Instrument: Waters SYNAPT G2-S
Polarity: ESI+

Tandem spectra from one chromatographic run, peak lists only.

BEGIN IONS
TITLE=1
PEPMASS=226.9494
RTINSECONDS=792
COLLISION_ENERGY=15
100.9561 127
106.0665 184
114.1272 219
117.0581 112
117.0675 143
119.0599 82
127.0424 92
137.1038 224
139.9885 112
148.0854 999
155.0811 102
157.0653 341
173.0803 152
174.0992 199
185.9556 76
188.1125 112
189.1161 199
189.1371 138
199.0588 102
208.1506 153
212.0788 107
END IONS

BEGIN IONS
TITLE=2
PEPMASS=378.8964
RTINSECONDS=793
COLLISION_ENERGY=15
121.0875 409
150.0556 530
161.0136 212
171.0606 303
174.0103 242
176.0383 999
186.9127 227
190.0832 424
206.7561 303
236.7960 272
244.9233 500
254.1226 515
255.1215 605
277.0301 741
282.0953 288
284.2339 424
295.1663 363
301.0720 288
END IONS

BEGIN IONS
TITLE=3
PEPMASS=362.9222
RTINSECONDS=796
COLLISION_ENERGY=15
103.9173 393
120.0350 336
129.1458 384
148.1531 336
152.0283 384
155.1022 327
161.0591 317
164.1052 423
172.0638 432
174.9177 451
175.0756 471
175.8335 538
189.1930 403
197.8475 365
234.2459 403
250.3080 375
253.8099 346
265.7688 307
267.0704 500
272.1176 307
290.1637 307
299.2592 519
305.9592 519
330.7197 336
339.1121 365
341.8785 317
343.1492 999
344.9485 317
END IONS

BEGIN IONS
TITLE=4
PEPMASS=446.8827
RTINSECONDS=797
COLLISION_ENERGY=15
106.9503 999
107.9623 255
149.0215 149
158.9643 474
162.1540 316
164.9209 228
174.9346 372
174.9421 216
184.8877 448
196.9909 140
207.0310 246
216.9667 140
236.8914 246
242.9255 193
243.9350 184
253.0469 140
280.1077 175
307.1392 176
311.7148 421
354.9924 202
368.7209 167
371.4357 255
380.1260 263
388.4416 167
401.3752 386
404.2087 316
415.7799 255
429.9256 237
END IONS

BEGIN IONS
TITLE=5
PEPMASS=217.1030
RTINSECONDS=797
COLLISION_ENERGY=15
108.0831 563
123.0224 461
128.0618 999
134.0030 637
134.0713 405
139.0309 504
139.0844 410
151.0651 586
161.0802 359
176.1004 692
176.1171 717
END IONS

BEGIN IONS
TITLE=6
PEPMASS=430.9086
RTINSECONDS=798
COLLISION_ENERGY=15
149.0910 96
158.9643 999
161.0122 103
238.1312 64
250.9641 60
285.3059 107
297.0900 64
308.0122 80
314.6766 56
322.1741 64
322.2526 56
326.9641 119
342.0220 64
350.1682 107
371.1629 88
400.9700 72
415.0323 115
415.2748 115
425.7070 127
END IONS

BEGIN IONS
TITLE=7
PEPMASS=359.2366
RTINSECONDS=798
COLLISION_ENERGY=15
162.0883 59
226.9475 63
231.9914 80
232.2026 112
233.0904 94
237.1153 84
240.1168 108
252.9406 84
256.1415 59
289.1966 105
313.1916 56
324.7184 52
326.9718 70
327.9641 80
341.0218 94
359.2382 999
END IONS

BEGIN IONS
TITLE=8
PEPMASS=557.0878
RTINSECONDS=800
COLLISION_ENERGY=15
116.8576 158
132.1684 147
148.9318 152
149.8400 163
150.9738 147
158.9651 621
161.0181 205
216.8364 381
216.9199 313
221.8386 147
226.9491 164
271.0306 246
288.9333 135
313.8483 147
313.9448 182
319.7088 235
330.3037 152
332.7115 176
340.9820 199
404.1953 199
416.4489 135
481.9550 182
483.8210 141
487.4890 164
516.2732 369
521.9219 141
546.7225 246
557.0869 999
END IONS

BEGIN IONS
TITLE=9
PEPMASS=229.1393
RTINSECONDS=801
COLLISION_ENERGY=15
103.0409 173
108.0677 248
120.0585 143
132.0641 143
135.0997 143
139.0514 173
148.0853 725
149.0812 212
149.0872 291
150.0632 293
150.0863 255
156.0509 188
158.0936 150
164.0939 195
172.0829 420
172.0894 498
173.0692 390
173.0918 158
174.0638 143
186.1063 210
187.0281 171
189.1096 999
190.1097 398
198.0714 255
200.0962 165
213.1096 338
214.0919 165
229.1405 141
END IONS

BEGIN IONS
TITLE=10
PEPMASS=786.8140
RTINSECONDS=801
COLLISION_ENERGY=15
106.9506 110
108.0315 93
108.9461 118
158.9624 321
174.9400 363
176.0620 124
184.0711 332
226.9497 768
242.9220 999
244.9226 113
310.9148 129
312.0349 194
320.8606 138
362.9210 124
371.1694 118
378.8882 97
378.8979 236
394.0493 98
425.8035 93
430.9092 127
446.8827 107
480.2887 214
498.8973 155
501.9822 127
595.8329 98
625.8055 132
760.0330 115
786.8229 180
END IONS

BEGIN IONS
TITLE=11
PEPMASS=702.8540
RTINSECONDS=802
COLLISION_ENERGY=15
133.0182 163
156.0398 184
158.9631 999
184.9544 189
192.0406 195
196.9785 247
210.0435 137
221.0743 216
226.9461 438
226.9516 966
245.8365 174
260.8299 158
294.9262 158
294.9373 147
351.7646 131
362.9213 237
385.8015 131
401.0887 174
418.7772 147
437.7249 174
449.9836 137
452.8603 158
485.0657 168
486.7581 221
498.1164 179
602.2557 168
667.4534 189
700.9451 384
END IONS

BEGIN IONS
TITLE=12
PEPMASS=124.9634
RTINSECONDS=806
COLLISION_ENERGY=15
109.3210 999
END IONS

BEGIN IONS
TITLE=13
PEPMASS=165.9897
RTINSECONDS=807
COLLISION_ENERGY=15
108.9602 325
123.9504 597
123.9550 119
124.0874 999
143.0862 250
147.8084 533
152.0634 276
153.0706 316
END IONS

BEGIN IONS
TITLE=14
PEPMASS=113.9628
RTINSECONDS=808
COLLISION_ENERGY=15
101.9498 509
102.9543 870
105.0268 935
107.0863 607
109.0086 999
110.0808 612
112.1128 935
END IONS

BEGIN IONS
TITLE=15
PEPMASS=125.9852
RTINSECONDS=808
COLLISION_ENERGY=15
102.0465 999
120.0948 989
END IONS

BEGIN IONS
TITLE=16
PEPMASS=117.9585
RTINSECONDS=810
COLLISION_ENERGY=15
103.0496 999
END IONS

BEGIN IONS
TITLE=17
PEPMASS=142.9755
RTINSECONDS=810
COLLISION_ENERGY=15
100.9560 264
102.9543 679
119.6259 509
140.0462 999
END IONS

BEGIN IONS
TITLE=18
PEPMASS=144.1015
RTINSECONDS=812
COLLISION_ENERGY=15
143.7580 357
144.1009 999
END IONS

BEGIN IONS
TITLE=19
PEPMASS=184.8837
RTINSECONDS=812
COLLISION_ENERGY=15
101.9501 999
102.8907 333
114.0907 447
129.9783 389
143.9165 313
144.9145 353
145.9176 568
146.1148 392
END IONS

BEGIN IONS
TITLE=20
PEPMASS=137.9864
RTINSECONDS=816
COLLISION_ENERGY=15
103.9801 77
115.8853 999
118.9684 276
127.0375 92
136.1201 73
END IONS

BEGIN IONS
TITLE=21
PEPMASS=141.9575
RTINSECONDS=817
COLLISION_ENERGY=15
100.9555 999
139.9834 656
END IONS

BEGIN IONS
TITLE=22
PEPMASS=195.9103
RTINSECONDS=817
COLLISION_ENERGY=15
110.1094 885
113.9632 999
114.0977 125
114.9683 78
167.0836 132
180.0721 58
END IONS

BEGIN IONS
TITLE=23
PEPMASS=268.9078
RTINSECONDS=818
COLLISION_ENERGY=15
109.9846 177
112.8996 533
116.0492 159
129.9236 177
132.9031 999
145.9041 280
148.9219 224
155.8585 187
156.8912 261
157.8891 271
166.0157 177
166.9328 140
168.0702 177
168.9158 290
171.9378 187
172.0854 346
175.0866 234
180.1356 374
182.0065 299
183.9981 224
187.8779 150
187.8839 168
198.9287 187
212.8864 187
214.1539 355
231.0443 159
232.8482 196
264.7990 215
END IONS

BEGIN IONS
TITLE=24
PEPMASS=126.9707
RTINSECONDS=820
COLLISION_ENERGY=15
103.8788 608
106.9345 673
112.0646 999
114.1197 478
116.0484 760
END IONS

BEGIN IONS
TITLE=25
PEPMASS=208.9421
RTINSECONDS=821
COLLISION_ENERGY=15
100.9570 157
109.0740 202
120.9514 553
127.8641 169
130.9568 287
132.9057 159
135.1135 542
136.9845 170
138.9639 209
149.9048 999
150.9049 330
150.9199 244
168.9259 181
175.9153 234
185.9269 191
199.9096 170
201.8705 287
END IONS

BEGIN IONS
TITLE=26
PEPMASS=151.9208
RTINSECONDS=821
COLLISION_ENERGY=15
109.7831 999
113.9637 731
116.2555 125
127.0524 169
143.5536 169
END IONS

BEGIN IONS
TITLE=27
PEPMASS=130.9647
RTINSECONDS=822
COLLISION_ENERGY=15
116.4139 999
END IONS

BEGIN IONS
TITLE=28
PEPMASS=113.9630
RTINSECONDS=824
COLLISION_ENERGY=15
101.5514 432
102.5466 999
111.7751 533
END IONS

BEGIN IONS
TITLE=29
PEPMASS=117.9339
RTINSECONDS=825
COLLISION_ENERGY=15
118.0842 999
END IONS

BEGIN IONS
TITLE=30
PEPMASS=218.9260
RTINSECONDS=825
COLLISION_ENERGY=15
117.0688 161
118.9217 999
119.1569 172
120.9499 172
133.9135 195
136.9259 217
136.9306 632
137.9792 159
137.9836 209
138.9614 539
138.9869 299
152.0472 321
156.9730 184
190.0746 172
190.9169 195
195.0226 310
204.0861 253
END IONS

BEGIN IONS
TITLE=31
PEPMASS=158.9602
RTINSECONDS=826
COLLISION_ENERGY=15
141.9216 454
157.0899 999
END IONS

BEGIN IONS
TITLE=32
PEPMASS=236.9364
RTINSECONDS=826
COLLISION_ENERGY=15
110.9761 70
113.9366 43
116.9218 38
126.9129 120
128.8738 53
132.9026 999
133.0208 42
133.9014 88
133.9075 260
133.9115 418
134.9103 63
149.9066 335
150.9037 75
150.9091 189
150.9149 411
151.9203 80
152.9007 40
152.9482 38
156.8876 52
156.8923 95
167.9140 228
168.9220 107
177.9025 67
196.9333 68
202.8434 38
204.8315 53
209.8725 58
213.9225 48
END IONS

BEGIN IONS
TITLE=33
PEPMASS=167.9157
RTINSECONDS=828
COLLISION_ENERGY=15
109.9082 260
110.0352 239
112.9521 192
112.9566 999
113.1076 300
119.1620 244
130.9640 657
152.0613 336
153.9747 302
156.0607 290
166.1244 304
END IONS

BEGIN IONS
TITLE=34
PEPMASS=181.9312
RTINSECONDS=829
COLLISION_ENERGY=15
132.9032 257
133.9176 999
143.9728 545
171.8565 272
END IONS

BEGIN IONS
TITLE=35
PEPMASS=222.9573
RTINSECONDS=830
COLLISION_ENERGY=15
109.9664 147
120.9520 237
122.9545 360
122.9650 229
123.9851 123
131.9164 212
132.9032 418
133.9042 169
133.9101 510
140.8983 295
149.9059 999
150.9120 270
158.9687 139
165.9218 262
168.9482 164
171.9200 213
172.8923 139
174.8557 229
177.9695 254
188.9319 123
206.1186 180
209.8726 319
END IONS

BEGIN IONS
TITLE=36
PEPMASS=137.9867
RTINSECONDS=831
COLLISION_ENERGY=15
100.8991 690
114.8393 357
123.1368 357
126.9007 690
127.1119 999
135.1184 476
END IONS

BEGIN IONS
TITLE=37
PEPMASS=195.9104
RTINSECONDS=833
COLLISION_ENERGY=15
113.9355 206
113.9605 168
113.9664 999
114.9356 528
118.9229 180
120.9562 374
138.9592 979
150.9160 180
155.1191 219
168.9400 541
179.7873 180
186.1236 180
189.7779 193
END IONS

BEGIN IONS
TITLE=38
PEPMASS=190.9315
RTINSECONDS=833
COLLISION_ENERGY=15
105.0716 953
105.9663 325
110.9034 465
121.9491 999
128.9379 651
132.9027 458
132.9069 407
133.9010 349
137.9478 837
138.0662 813
140.8957 372
149.9042 604
150.9134 418
151.0893 462
167.9197 349
168.9247 627
171.8376 488
END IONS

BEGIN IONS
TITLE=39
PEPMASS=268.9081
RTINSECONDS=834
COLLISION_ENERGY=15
128.8704 549
128.8917 307
132.9023 790
148.9219 999
149.9081 494
151.9230 252
154.8927 209
154.9050 198
155.8599 472
164.9265 209
166.9282 637
167.8754 362
167.9153 209
173.1363 417
174.8991 241
185.8814 220
192.8727 209
196.8811 384
197.9211 285
210.8808 637
228.8164 220
228.8962 209
232.8535 274
234.8728 307
235.8243 220
236.8699 373
263.7893 209
264.7977 285
END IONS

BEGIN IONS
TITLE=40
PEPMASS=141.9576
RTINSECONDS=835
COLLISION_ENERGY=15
142.1216 999
END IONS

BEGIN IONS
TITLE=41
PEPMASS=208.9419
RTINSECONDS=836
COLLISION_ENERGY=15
107.0651 56
108.9694 96
111.9169 153
132.9036 920
138.9648 115
144.8642 56
147.0309 126
149.9040 999
150.0809 89
150.1908 60
150.9049 149
150.9128 537
150.9166 292
151.9016 71
151.9104 74
161.0634 86
161.1472 112
167.9098 32
167.9165 224
179.2295 73
181.9951 149
185.8445 56
194.0986 86
197.1949 60
200.9986 123
201.9076 112
204.8271 167
END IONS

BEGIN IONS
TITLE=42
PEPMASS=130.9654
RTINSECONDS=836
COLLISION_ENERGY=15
107.4937 327
115.9645 999
END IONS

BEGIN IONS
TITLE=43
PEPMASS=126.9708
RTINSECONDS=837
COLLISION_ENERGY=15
126.1293 999
END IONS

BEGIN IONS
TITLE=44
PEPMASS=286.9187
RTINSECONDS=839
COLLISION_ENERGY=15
114.1382 74
136.1086 105
148.0854 70
157.8942 107
157.8989 90
158.8281 67
160.9636 70
161.0977 72
184.9403 170
185.8920 105
189.2166 84
189.8632 72
190.8243 91
199.8631 100
209.8712 999
210.8815 91
211.8592 125
211.8680 112
212.8683 170
212.8752 105
218.0835 81
224.0201 95
227.8849 200
228.8802 114
229.8678 79
236.2414 77
245.8949 79
285.1874 114
END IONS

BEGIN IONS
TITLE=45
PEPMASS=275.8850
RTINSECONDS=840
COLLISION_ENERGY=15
111.8681 107
111.8901 115
128.8723 413
132.9025 408
133.9107 999
134.9016 93
148.9236 142
149.9058 673
150.9145 699
151.9208 471
159.0768 90
167.9155 416
168.8873 96
168.9193 137
168.9245 147
171.0278 88
172.8616 766
178.9019 176
183.0348 126
185.9276 120
189.9928 93
190.8614 101
192.9173 85
195.9089 584
201.0454 300
212.8476 192
213.9208 367
230.9970 88
END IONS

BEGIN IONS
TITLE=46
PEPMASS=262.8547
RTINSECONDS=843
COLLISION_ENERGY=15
128.8752 70
132.9008 81
132.9038 127
133.9113 999
134.9100 79
136.9299 48
147.9094 143
148.9180 110
149.9066 90
150.9145 123
151.9201 888
152.9004 72
152.9215 178
169.9264 70
169.9318 129
174.9288 59
178.9072 90
178.9732 70
181.8695 86
183.8555 57
187.8335 79
196.9024 59
196.9175 79
205.8381 77
207.8287 61
208.9458 53
209.8727 75
210.8805 50
END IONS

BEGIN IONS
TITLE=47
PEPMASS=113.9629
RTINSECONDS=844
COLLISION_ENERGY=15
103.9443 999
105.1186 549
107.0614 475
END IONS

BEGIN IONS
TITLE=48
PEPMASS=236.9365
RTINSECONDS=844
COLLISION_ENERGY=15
126.8761 100
132.9031 999
133.9105 993
134.9017 51
134.9118 106
135.1109 55
138.8891 87
140.9547 59
149.9059 937
150.1451 85
150.9094 194
150.9145 435
151.9203 186
152.8631 114
152.9136 53
167.9151 478
168.9258 138
169.9144 116
173.8643 83
176.8863 108
177.8953 71
177.9003 61
185.9277 51
188.8591 91
196.9018 104
210.8678 80
213.9212 72
218.8948 87
END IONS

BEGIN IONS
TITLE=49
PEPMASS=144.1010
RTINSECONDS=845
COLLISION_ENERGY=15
100.3242 150
131.0493 410
144.1011 999
END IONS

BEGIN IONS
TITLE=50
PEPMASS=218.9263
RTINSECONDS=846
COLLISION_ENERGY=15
112.9555 311
115.0513 506
116.9541 370
118.9203 642
123.0806 523
130.9068 543
131.9138 311
131.9621 486
132.8976 292
133.9120 992
136.9265 999
136.9333 373
141.0687 661
142.1196 311
143.0747 583
143.8601 324
148.9105 700
150.9122 292
151.9232 467
152.0597 350
174.8498 448
180.8981 934
187.8539 292
192.8836 331
194.9043 545
205.0868 331
END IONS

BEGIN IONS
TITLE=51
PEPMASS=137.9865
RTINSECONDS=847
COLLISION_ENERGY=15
109.9804 575
112.9668 515
113.9716 999
116.0859 569
END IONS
